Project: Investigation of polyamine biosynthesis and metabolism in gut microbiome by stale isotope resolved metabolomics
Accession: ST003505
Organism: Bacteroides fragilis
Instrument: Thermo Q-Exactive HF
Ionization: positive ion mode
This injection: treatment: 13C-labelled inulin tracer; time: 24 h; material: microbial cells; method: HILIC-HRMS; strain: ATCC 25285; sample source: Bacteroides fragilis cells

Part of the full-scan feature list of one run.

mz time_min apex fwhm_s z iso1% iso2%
537.1661 4.52 2.8e5 42 - - -
217.0821 4.53 1.9e6 22 - - -
314.0919 4.53 4.2e5 12 - - -
132.0964 4.53 3.3e5 21 - - -
166.2099 4.53 3.1e5 6 - - -
134.0814 4.53 2.2e5 13 - - -
254.1235 4.54 3.6e5 11 - - -
310.3104 4.55 6.4e5 76 1 28 -
131.0493 4.55 3.4e5 5 - - -
166.0946 4.56 5.8e5 27 - - -
209.1150 4.56 3.1e5 7 - - -
291.1551 4.57 4.3e5 15 - - -
340.3483 4.58 6.5e5 62 - - -
59.0612 4.58 6.1e5 47 - - -
210.1006 4.59 6.6e5 14 - - -
136.0552 4.59 6.0e5 7 - - -
158.0925 4.59 4.1e5 11 - - -
292.1292 4.59 2.7e5 9 - - -
111.0557 4.59 2.3e5 29 - - -
538.1642 4.59 2.2e5 34 - - -
194.0847 4.60 6.9e5 70 - - -
136.0668 4.61 6.5e5 13 - - -
166.0929 4.61 6.1e5 12 - - -
129.0661 4.61 2.3e5 15 - - -
136.1714 4.61 2.2e5 7 - - -
203.1836 4.62 1.5e6 40 1 7 -
164.1364 4.62 4.4e5 35 - - -
324.1291 4.63 5.7e5 16 - - -
473.3964 4.64 2.4e6 11 - - -
166.2081 4.65 5.4e5 3 - - -
137.0590 4.67 2.4e6 12 1 6 -
132.1076 4.67 3.1e5 20 - - -
474.3998 4.69 7.4e5 13 - - -
166.0781 4.69 7.0e5 9 - - -
322.1623 4.69 4.8e5 12 - - -
126.0664 4.69 3.9e5 8 - - -
224.1282 4.69 2.6e5 9 - - -
166.0735 4.70 2.9e5 7 - - -
141.0787 4.71 5.2e5 11 - - -
136.0721 4.71 2.7e5 7 - - -
249.1208 4.71 7.3e5 10 - - -
248.0589 4.72 2.1e5 13 - - -
159.0766 4.73 7.1e5 39 - - -
132.0961 4.73 3.1e5 11 - - -
166.0787 4.74 7.0e5 11 - - -
114.1356 4.75 4.9e5 8 - - -
113.9966 4.75 4.0e5 10 - - -
166.0943 4.76 7.5e5 6 - - -
114.1506 4.78 3.8e5 5 - - -
228.1226 4.79 2.2e5 15 - - -
304.8738 4.80 2.6e5 6 - - -
115.0636 4.83 1.4e6 14 - - -
132.0960 4.83 4.0e5 7 - - -
100.0398 4.83 3.2e5 16 - - -
74.0971 4.83 2.3e5 48 - - -
114.0712 4.86 8.3e5 11 - - -
114.0628 4.86 6.0e5 6 - - -
298.1146 4.86 5.1e5 16 - - -
114.0591 4.86 3.3e5 4 - - -
330.1774 4.86 3.2e5 9 - - -
166.1020 4.86 2.5e5 5 - - -
84.0814 4.86 2.4e5 23 - - -
114.4198 4.86 2.2e5 8 - - -
196.0830 4.88 3.3e5 10 - - -
114.0915 4.88 9.5e5 2 - - -
166.0729 4.91 1.6e6 10 1 7 -
141.0659 4.91 2.2e5 8 - - -
103.0547 4.95 1.7e6 10 - - -
166.2335 4.95 3.8e5 5 - - -
165.9383 4.95 3.6e5 11 - - -
298.1859 4.96 3.2e5 20 - - -
166.2361 4.96 2.8e5 11 - - -
166.0654 4.97 2.5e5 14 - - -
332.1699 4.99 6.4e5 13 - - -
184.1181 4.99 5.3e5 12 - - -
77.0396 4.99 2.6e5 8 - - -
545.2740 4.99 2.1e5 6 - - -
165.9627 5.01 9.5e5 16 - - -
166.0992 5.01 4.7e5 21 - - -
166.0797 5.01 2.0e6 13 - - -
166.2079 5.01 1.7e6 6 1 12 -
132.1884 5.01 5.9e5 7 - - -
120.1559 5.01 2.7e5 7 - - -
103.0547 5.02 1.9e6 5 - - -
165.9665 5.02 9.4e5 5 - - -
132.0170 5.02 3.2e5 7 - - -
214.0909 5.02 2.6e5 20 - - -
74.0607 5.03 2.3e6 6 - - -
169.0608 5.04 6.3e5 15 - - -
166.1101 5.04 2.2e5 11 - - -
118.0654 5.05 7.2e5 21 - - -
610.1840 5.05 2.8e5 12 - - -
186.0875 5.06 2.0e6 16 - - -
331.1654 5.06 1.2e6 20 - - -
351.1663 5.06 9.8e5 11 1 18 -
317.1820 5.06 2.8e5 17 - - -
570.2881 5.06 2.4e5 4 - - -
103.0547 5.07 2.1e6 12 - - -
239.1139 5.07 1.4e6 20 - - -
131.0493 5.07 9.9e5 25 - - -
